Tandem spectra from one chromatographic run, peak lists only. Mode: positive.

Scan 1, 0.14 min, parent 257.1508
59.0613	5
70.0662	3
86.0663	2
89.0320	5
98.9761	10
105.0356	3
106.0387	5
131.0827	18
133.0938	4
154.9350	9
164.0756	6
164.0837	2
173.1281	100
196.9230	4
198.9617	3
215.1412	30
238.8902	2
240.1254	7
240.1615	2
257.1491	21

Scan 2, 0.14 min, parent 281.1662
121.0245	2
122.0322	4
123.0329	3
149.0224	60
150.0257	89
151.0272	100
205.0857	5
206.0895	8
207.0907	23
263.1183	2
281.1662	29

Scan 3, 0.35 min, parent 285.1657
71.0359	28
73.0332	7
88.0603	22
90.0573	5
100.0374	7
105.0877	6
110.0697	4
119.0834	3
142.0802	32
155.0266	13
161.0871	3
177.0372	71
179.0344	100
184.0940	9
201.1180	14
225.1471	8
229.0960	12
235.1266	3
243.1264	5
243.1639	3
249.1394	5
267.1153	15
267.1400	6
267.1589	9
267.1813	3
267.1942	10
268.1161	9
268.1388	5

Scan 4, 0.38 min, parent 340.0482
112.8969	10
114.8911	7
118.9399	2
134.0170	6
158.0244	5
165.9686	23
166.9445	2
167.9606	2
170.0251	2
170.0356	2
176.0388	30
183.0074	18
185.9610	4
192.0126	27
201.9275	10
203.9324	22
205.9233	7
207.9862	100
208.9915	19
240.8827	3
241.9957	3
242.0785	73
242.1033	3
249.9656	6
249.9806	8
258.0591	3
265.9489	16
323.1627	5

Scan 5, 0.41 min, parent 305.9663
109.9161	11
165.9665	13
189.9764	2
207.9886	100
305.9661	21

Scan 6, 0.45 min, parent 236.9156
136.9401	53
138.9382	100
176.8750	4
236.9160	39

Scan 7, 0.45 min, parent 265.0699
135.0791	3
136.9407	3
149.0235	9
166.9489	100
265.0721	95

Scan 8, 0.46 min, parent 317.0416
136.9399	100
218.9427	54
234.9170	22
317.0429	10

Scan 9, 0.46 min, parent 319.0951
94.9291	7
122.9233	9
136.9397	95
138.9377	100
160.9029	2
218.9439	28
220.9022	20
220.9420	46
221.0037	2
234.9200	24
236.9163	29
274.9095	10

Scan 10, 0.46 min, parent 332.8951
136.9398	100
234.9174	71
332.8954	30

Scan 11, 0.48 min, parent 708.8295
136.9395	15
166.9493	6
176.8722	14
218.9399	12
234.9173	39
308.8522	6
316.9213	46
317.0379	9
317.0511	6
332.8912	50
414.8971	43
425.1345	9
426.1270	6
427.1226	9
430.8686	6
430.8874	7
453.1575	14
453.1755	9
512.7728	12
512.8751	57
528.8533	24
610.7449	8
610.8036	7
610.8560	100
648.6957	27
648.7215	10
648.7988	5
708.8292	91

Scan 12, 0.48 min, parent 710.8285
136.9402	41
176.8753	84
234.9143	69
316.9225	94
318.9154	31
332.8979	74
334.8763	40
414.8969	74
416.8894	38
425.1447	88
427.1241	32
432.9318	41
453.1566	28
454.8279	86
514.8251	37
514.8665	54
514.8865	44
530.8450	38
552.7748	31
552.8229	62
610.8520	33
612.8087	64
612.8415	80
612.8688	56
650.7738	100
650.8147	53
651.0117	39
710.8236	55

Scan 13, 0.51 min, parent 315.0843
59.0618	4
88.1161	1
131.0881	2
149.0617	2
150.9739	2
157.1063	2
214.1157	2
223.0908	2
227.1156	2
232.9215	3
233.0659	3
237.1615	1
239.0750	2
240.1028	1
241.0989	2
253.1010	3
254.1012	2
255.1148	4
269.1263	5
279.1871	2
280.0922	2
280.1960	5
285.0905	2
296.9977	1
297.1226	2
298.1639	1
298.2419	1
315.0836	100

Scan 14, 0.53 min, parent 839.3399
425.1356	47
453.1665	100
839.3382	13

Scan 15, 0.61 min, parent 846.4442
119.0855	13
135.0802	4
281.1380	11
295.1171	3
397.2000	4
415.2098	100
432.2365	55
846.4391	22

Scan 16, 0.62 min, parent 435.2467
107.0859	2
119.0856	23
120.0887	22
121.0924	7
135.0804	8
136.0831	8
137.0858	4
228.9982	2
282.1442	2
283.1459	4
284.1451	3
353.0793	5
417.2173	5
418.2221	100
435.2476	29

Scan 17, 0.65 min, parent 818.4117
119.0852	8
281.1391	4
387.1836	27
404.2080	12
415.2129	100
432.2387	61
818.4174	39

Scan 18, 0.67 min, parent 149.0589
50.0180	1
51.0262	6
65.0407	41
77.0399	43
80.0249	2
93.0346	19
105.0341	68
121.0291	46
149.0592	100

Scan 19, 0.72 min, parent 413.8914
69.0367	10
88.1113	24
91.0556	3
100.1075	6
105.0680	11
119.0845	90
120.0919	6
133.0660	100
134.0670	40
135.0777	51
161.1340	12
181.0949	4
261.1101	36
263.1238	69
264.1344	20
279.1120	40
279.1394	11
280.1288	63
281.1474	11
296.1124	16
379.3363	18
397.1939	74
397.2278	25

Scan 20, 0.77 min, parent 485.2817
71.0623	100
325.0912	3
425.0334	2
425.1371	3
468.3526	2

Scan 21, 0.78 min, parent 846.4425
119.0860	9
135.0804	3
281.1395	7
397.2016	2
415.2122	100
432.2392	35
846.4438	18

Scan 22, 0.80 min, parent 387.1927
83.0505	3
105.0721	3
175.0148	27
227.0485	3
231.0775	4
257.0597	3
258.0635	2
275.0678	8
313.1198	7
314.1230	25
327.0874	2
331.1308	75
369.1803	2
370.1843	43
387.1953	100

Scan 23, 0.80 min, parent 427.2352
59.0630	21
344.9765	1
367.1808	1
409.2907	1
410.3280	1
427.2355	100

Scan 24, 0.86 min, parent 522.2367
260.9934	4
337.0231	8
393.0867	33
449.1487	100
466.1762	3
505.2151	10
522.2407	21

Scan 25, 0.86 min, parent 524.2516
331.1306	9
377.0918	4
387.1949	7
395.1008	18
433.1544	6
451.1645	100
507.2279	8
524.2581	20

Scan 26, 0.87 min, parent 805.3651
391.1762	14
437.1938	100
805.3732	41

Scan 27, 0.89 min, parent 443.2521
59.0626	25
100.1129	1
101.1081	1
119.0856	6
120.0901	1
135.0820	1
147.1153	3
263.1229	1
323.1815	1
383.1995	1
397.1789	1
398.1987	2
426.2798	1
443.2526	100

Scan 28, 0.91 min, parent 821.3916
407.1340	2
407.1824	80
423.1578	3
437.1905	100
453.1649	35
479.2431	10
821.3820	60

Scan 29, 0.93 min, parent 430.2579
88.0770	2
88.1128	85
115.0746	16
119.0841	3
133.0647	21
251.1226	2
251.1351	3
263.1268	4
279.1229	14
349.2355	3
385.2015	2
395.1848	3
395.3046	3
395.3298	2
413.2031	41
413.2381	8
413.2849	3
430.2572	100

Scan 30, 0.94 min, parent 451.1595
83.0498	1
119.0850	3
120.0897	2
135.0772	1
147.0250	1
165.0303	3
175.0183	3
227.0471	1
275.0648	2
313.1203	1
313.1283	1
321.0236	1
331.1321	15
337.1149	1
339.0460	2
347.0905	1
369.1791	1
377.0873	4
377.1023	2
387.1943	4
391.1432	1
391.1686	1
395.1030	19
433.1539	5
434.1798	13
451.1589	100

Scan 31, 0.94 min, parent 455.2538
59.0634	23
453.7032	1
453.7511	1
455.2551	100

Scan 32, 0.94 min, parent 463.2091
59.0631	14
135.0782	1
245.1438	1
282.1476	1
299.1714	1
343.1391	1
365.1085	1
365.1352	8
381.1108	16
381.1485	3
403.1270	1
403.1638	1
403.2502	1
404.2412	5
422.1823	4
430.0984	3
463.2099	100

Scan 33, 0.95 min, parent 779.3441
365.1354	54
381.1095	4
437.1919	100
779.3417	39

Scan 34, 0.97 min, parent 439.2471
59.0605	2
83.0491	5
111.0420	4
119.0850	57
129.0574	3
133.0638	7
135.0747	3
135.1173	3
157.1057	4
184.0690	2
214.9517	4
261.1118	33
263.1343	4
305.1845	2
318.9204	3
319.1634	7
337.2035	4
338.2069	7
351.1989	2
375.2505	3
379.1251	7
379.1595	3
407.2219	2
421.2513	2
439.2491	100

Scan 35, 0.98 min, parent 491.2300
59.0629	16
301.1530	1
365.1376	1
409.1552	1
432.2239	2
474.2672	1
489.6714	1
491.2331	100

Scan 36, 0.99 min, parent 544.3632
88.1121	14
102.1286	1
119.0836	1
129.1018	1
130.1006	1
161.1312	1
184.0731	5
185.0752	2
186.0753	1
230.2483	5
231.2514	4
232.2523	2
301.1383	1
457.2799	1
457.3031	1
471.1313	1
488.1130	1
527.1754	2
527.2107	1
527.3826	1
527.4462	1
544.3601	100

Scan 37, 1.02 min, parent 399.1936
59.0621	4
83.0487	2
119.0845	28
133.0602	2
133.1014	2
135.0815	3
147.0767	3
175.0540	2
199.0706	6
227.0443	7
235.1468	6
239.1301	3
256.9686	5
265.1375	2
287.0681	13
299.1573	14
317.1121	17
325.1536	4
338.9764	5
339.1636	2
339.2055	3
339.2181	2
340.2570	8
343.1326	64
367.2646	4
381.3101	2
382.2972	2
399.1988	100

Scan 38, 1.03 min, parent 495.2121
59.0652	1
184.0725	13
185.0762	3
432.9448	1
435.1457	2
435.2326	1
437.1889	2
477.3083	2
477.3471	1
495.2114	100

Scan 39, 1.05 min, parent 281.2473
57.0725	3
65.0391	2
81.0708	3
107.0855	3
123.0317	3
127.0906	2
133.0616	4
133.0957	3
135.0822	2
137.1302	3
149.0233	50
150.0268	67
151.0274	100
155.0891	2
160.9900	2
205.0813	4
205.0922	2
206.0900	9
207.0926	15
245.2295	3
249.1841	3
253.2534	2
263.2046	3
263.2351	5
263.2497	2
281.2498	22

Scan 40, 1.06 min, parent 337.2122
59.0629	59
105.0684	1
133.0638	8
159.1102	3
187.1131	4
279.0953	5
301.2501	2
319.1867	1
337.2153	100

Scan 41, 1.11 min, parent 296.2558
121.0291	3
149.0228	100
205.0847	14
279.1580	25
296.2558	20

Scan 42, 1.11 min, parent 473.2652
59.0626	20
473.2639	100

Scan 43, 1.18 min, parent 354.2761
59.0627	4
88.0750	3
88.1118	86
100.1154	5
103.0765	9
133.0664	5
187.1095	8
253.1458	16
271.9404	2
289.9472	4
296.2454	6
313.1710	4
319.2010	3
319.2637	6
322.2375	8
336.2540	18
337.1734	10
337.2137	32
337.2612	11
337.2781	10
354.2759	100

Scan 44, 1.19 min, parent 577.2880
59.0627	10
185.0837	1
281.1550	1
301.1447	2
436.2444	2
436.2717	2
503.1606	1
517.1746	3
519.3193	2
560.3951	6
568.3402	1
569.3276	1
569.3612	1
577.2892	100

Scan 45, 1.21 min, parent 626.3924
184.0735	29
550.3304	4
568.3410	100
626.3953	18

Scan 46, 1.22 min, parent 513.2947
58.0708	4
59.0620	48
71.0644	12
133.0632	15
146.9808	9
328.1926	13
399.2364	11
454.2372	100
472.1805	12
496.2392	4
496.4025	25

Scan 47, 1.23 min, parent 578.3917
184.0727	29
451.1612	9
502.3334	4
520.3398	100
531.2454	3
561.2723	9
566.3280	3
578.3834	11

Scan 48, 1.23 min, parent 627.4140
184.0728	24
185.0765	5
551.3306	3
568.3416	10
569.3431	100

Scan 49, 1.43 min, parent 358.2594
115.0385	7
137.0570	3
145.1005	4
147.1159	4
165.0538	4
175.1111	4
179.1029	4
193.1233	12
221.1158	17
229.0405	4
249.1878	8
253.1428	24
256.9672	16
263.1981	3
277.1825	11
281.2108	41
281.2485	4
291.2291	8
305.2808	3
309.2090	100
309.2444	14
317.1806	19
323.2607	7
323.2932	7
341.0927	44
341.1835	3
341.2728	16
358.2591	32

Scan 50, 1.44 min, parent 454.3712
71.0846	1
89.0583	4
102.1289	1
133.0884	9
177.1105	6
195.1204	2
239.1489	1
243.2392	4
261.1828	2
283.1762	18
313.2697	6
313.2846	5
334.1974	1
390.3036	2
393.3377	1
394.2032	2
413.2708	13
419.3387	2
436.1844	1
436.2816	5
436.3553	2
437.3052	1
437.3446	39
437.3926	1
454.3721	100

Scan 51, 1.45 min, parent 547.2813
59.0630	13
86.1003	2
117.1074	1
119.0845	4
133.0868	2
184.0720	44
185.0743	9
247.2120	1
248.2061	1
251.1477	2
291.2292	3
292.2354	2
383.1335	1
403.2349	1
404.2300	3
404.2581	2
417.1531	4
425.1443	3
427.1564	2
487.1874	3
489.2779	7
527.1530	1
529.3301	1
529.3605	3
529.3941	1
530.3716	16
545.6318	1
547.2786	100

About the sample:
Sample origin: Mus musculus
Run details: method: positive mode; material: tibialis anterior skeletal muscle; genotype: wild type
Title: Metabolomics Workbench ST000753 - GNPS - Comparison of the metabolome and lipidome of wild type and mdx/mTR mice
